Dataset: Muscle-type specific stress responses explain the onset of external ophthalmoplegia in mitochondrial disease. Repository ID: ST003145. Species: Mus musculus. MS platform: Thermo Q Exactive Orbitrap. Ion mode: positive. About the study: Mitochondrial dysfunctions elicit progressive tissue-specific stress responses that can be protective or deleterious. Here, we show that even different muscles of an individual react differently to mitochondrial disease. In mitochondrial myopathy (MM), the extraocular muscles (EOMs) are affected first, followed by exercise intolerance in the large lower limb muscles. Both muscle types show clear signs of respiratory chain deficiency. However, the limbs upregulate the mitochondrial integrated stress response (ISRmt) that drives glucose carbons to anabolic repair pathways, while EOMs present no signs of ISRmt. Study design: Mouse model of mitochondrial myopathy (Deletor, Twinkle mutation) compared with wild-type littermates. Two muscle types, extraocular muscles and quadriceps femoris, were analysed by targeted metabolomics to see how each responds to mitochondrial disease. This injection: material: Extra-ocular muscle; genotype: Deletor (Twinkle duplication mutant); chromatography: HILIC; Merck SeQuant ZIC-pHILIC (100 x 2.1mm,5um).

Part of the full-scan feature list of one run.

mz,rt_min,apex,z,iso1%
202.409,4.02,7.3e5,-,-
80.049,4.02,5.4e5,-,-
206.085,4.02,5.3e5,-,-
128.107,4.02,5.1e5,-,-
136.039,4.02,5.0e5,-,-
548.202,4.02,4.8e5,-,-
201.952,4.02,4.8e5,-,-
62.059,4.02,4.7e5,-,-
440.204,4.02,4.4e5,-,-
119.060,4.02,2.3e5,-,-
58.065,4.04,9.5e5,-,-
189.124,4.04,7.4e5,-,-
319.259,4.04,6.4e5,-,-
58.065,4.04,4.4e5,-,-
97.040,4.04,4.4e5,-,-
202.485,4.06,6.0e5,-,-
202.222,4.06,6.0e5,-,-
123.117,4.06,4.5e5,-,-
139.050,4.07,1.2e6,-,-
131.082,4.07,5.7e5,-,-
121.040,4.07,5.3e5,-,-
163.096,4.07,3.7e5,-,-
68.037,4.07,3.0e5,-,-
226.129,4.09,1.8e6,-,-
385.226,4.11,7.7e5,-,-
147.076,4.11,6.4e5,-,-
124.076,4.11,3.1e5,-,-
205.143,4.11,2.3e5,-,-
159.076,4.11,1.7e5,-,-
130.159,4.13,1.1e6,-,-
316.212,4.13,8.9e5,-,-
407.206,4.13,7.4e5,-,-
101.071,4.13,5.4e5,-,-
304.212,4.13,5.2e5,-,-
330.244,4.13,2.8e5,-,-
277.103,4.13,2.4e5,-,-
84.064,4.13,2.0e5,-,-
221.055,4.13,1.8e5,-,-
125.060,4.13,1.7e5,-,-
202.486,4.13,1.6e5,-,-
214.253,4.13,1.5e5,-,-
318.191,4.13,1.4e5,-,-
159.065,4.15,1.0e6,-,-
176.092,4.15,6.1e5,-,-
207.134,4.15,5.8e5,-,-
183.042,4.15,5.4e5,-,-
69.030,4.15,4.7e5,-,-
357.094,4.15,3.3e5,-,-
166.107,4.15,3.0e5,-,-
269.160,4.15,2.1e5,-,-
141.055,4.15,1.9e5,-,-
312.362,4.15,1.9e5,-,-
131.070,4.15,1.8e5,-,-
232.129,4.15,1.8e5,-,-
73.040,4.15,1.7e5,-,-
113.060,4.15,1.2e5,-,-
204.187,4.17,1.1e6,-,-
116.107,4.17,8.9e5,-,-
126.055,4.17,5.4e5,-,-
158.117,4.17,4.0e5,-,-
208.064,4.17,3.3e5,-,-
319.139,4.17,3.2e5,-,-
167.074,4.17,3.0e5,-,-
341.120,4.17,2.8e5,-,-
124.039,4.17,2.5e5,-,-
69.061,4.17,2.2e5,-,-
125.071,4.17,2.1e5,-,-
170.092,4.17,1.6e5,-,-
290.196,4.17,1.5e5,-,-
219.214,4.17,1.4e5,-,-
216.196,4.17,1.2e5,-,-
99.092,4.17,1.2e5,-,-
232.118,4.17,1.1e5,-,-
119.082,4.17,1.0e5,-,-
69.070,4.17,9.1e4,-,-
79.042,4.17,8.8e4,-,-
164.107,4.17,8.5e4,-,-
142.072,4.19,1.8e6,-,-
199.073,4.19,1.6e6,-,-
336.165,4.19,1.2e6,-,-
138.066,4.19,6.0e5,-,-
157.086,4.19,5.8e5,-,-
139.075,4.19,3.5e5,-,-
149.071,4.19,3.3e5,-,-
260.160,4.19,2.9e5,-,-
168.066,4.19,2.3e5,-,-
168.123,4.19,1.7e5,-,-
203.102,4.19,1.7e5,-,-
160.108,4.19,1.4e5,-,-
125.062,4.19,1.4e5,-,-
140.071,4.19,1.3e5,-,-
313.175,4.19,1.3e5,-,-
131.053,4.19,1.3e5,-,-
187.116,4.19,1.1e5,-,-
99.080,4.19,1.1e5,-,-
288.253,4.19,9.8e4,-,-
278.160,4.19,9.8e4,-,-
364.196,4.19,8.8e4,-,-
169.061,4.21,1.9e6,1,9
123.060,4.21,3.7e5,-,-
174.149,4.21,3.0e5,-,-
62.060,4.21,3.0e5,-,-
146.081,4.21,2.9e5,-,-
168.102,4.21,2.8e5,-,-
97.076,4.21,2.2e5,-,-
234.134,4.21,2.0e5,-,-
80.049,4.21,1.7e5,-,-
155.081,4.21,1.7e5,-,-
421.229,4.21,1.7e5,-,-
220.137,4.21,1.7e5,-,-
192.123,4.21,1.6e5,-,-
216.123,4.21,1.6e5,-,-
302.136,4.21,1.5e5,-,-
149.081,4.21,1.4e5,-,-
215.102,4.21,1.2e5,-,-
185.081,4.21,1.2e5,-,-
148.043,4.21,9.7e4,-,-
137.071,4.21,9.4e4,-,-
174.084,4.21,9.3e4,-,-
172.169,4.21,8.2e4,-,-
119.082,4.21,8.0e4,-,-
192.069,4.23,2.7e5,-,-
167.107,4.23,2.0e5,-,-
126.091,4.23,2.0e5,-,-
210.135,4.23,1.5e5,-,-
239.149,4.23,1.3e5,-,-
138.055,4.23,1.3e5,-,-
232.081,4.23,1.1e5,-,-
82.065,4.23,1.0e5,-,-
184.133,4.23,1.0e5,-,-
245.059,4.23,9.4e4,-,-
174.113,4.25,6.0e5,-,-
156.102,4.25,5.6e5,-,-
139.075,4.25,3.3e5,-,-
118.081,4.25,1.3e5,-,-
160.076,4.25,1.2e5,-,-
188.103,4.25,1.0e5,-,-
250.128,4.25,9.4e4,-,-
84.044,4.25,8.1e4,-,-
144.982,4.27,1.0e6,-,-
377.142,4.27,7.2e5,1,18
106.086,4.27,6.7e5,-,-
187.108,4.27,5.4e5,-,-
146.980,4.27,4.6e5,-,-
212.103,4.27,3.4e5,-,-
140.082,4.27,2.8e5,-,-
217.107,4.27,2.1e5,-,-
203.091,4.27,1.5e5,-,-
170.081,4.27,1.5e5,-,-
715.471,4.27,1.2e5,-,-
169.097,4.27,1.1e5,-,-
188.201,4.27,9.9e4,-,-
154.050,4.27,8.8e4,-,-
259.154,4.27,8.5e4,-,-
85.065,4.29,1.9e6,1,5
355.160,4.29,1.6e6,1,16
337.149,4.29,1.5e6,1,15
116.071,4.29,8.2e5,-,-
372.186,4.29,7.1e5,1,20
393.115,4.29,6.1e5,1,19
458.223,4.29,3.7e5,1,25
219.086,4.29,3.5e5,-,-
128.071,4.29,2.2e5,-,-
144.102,4.29,2.0e5,-,-
179.091,4.29,2.0e5,-,-
172.133,4.29,1.9e5,-,-
95.060,4.29,1.6e5,-,-
249.150,4.29,1.3e5,-,-
182.081,4.29,1.2e5,-,-
186.222,4.29,1.2e5,-,-
187.096,4.29,1.2e5,-,-
266.177,4.29,1.2e5,-,-
175.096,4.29,1.1e5,-,-
246.145,4.29,9.7e4,-,-
208.118,4.29,9.5e4,-,-
161.081,4.29,9.2e4,-,-
262.144,4.29,8.6e4,-,-
265.143,4.29,8.5e4,-,-
205.188,4.29,8.5e4,-,-
151.061,4.29,8.4e4,-,-
196.126,4.29,8.2e4,-,-
59.061,4.31,1.2e6,-,-
331.002,4.31,1.8e5,-,-
121.051,4.31,1.7e5,-,-
208.133,4.31,1.6e5,-,-
203.139,4.31,1.6e5,-,-
57.070,4.31,1.2e5,-,-
239.128,4.31,8.7e4,-,-
121.086,4.31,8.2e4,-,-
206.081,4.31,7.7e4,-,-
332.331,4.33,1.2e6,-,-
270.315,4.33,3.2e5,-,-
196.118,4.33,3.1e5,-,-
241.143,4.33,1.4e5,-,-
109.032,4.33,9.3e4,-,-
400.217,4.33,8.9e4,-,-
472.202,4.33,8.5e4,-,-
167.070,4.33,8.1e4,-,-
134.060,4.35,7.7e5,-,-
160.097,4.35,6.0e5,-,-
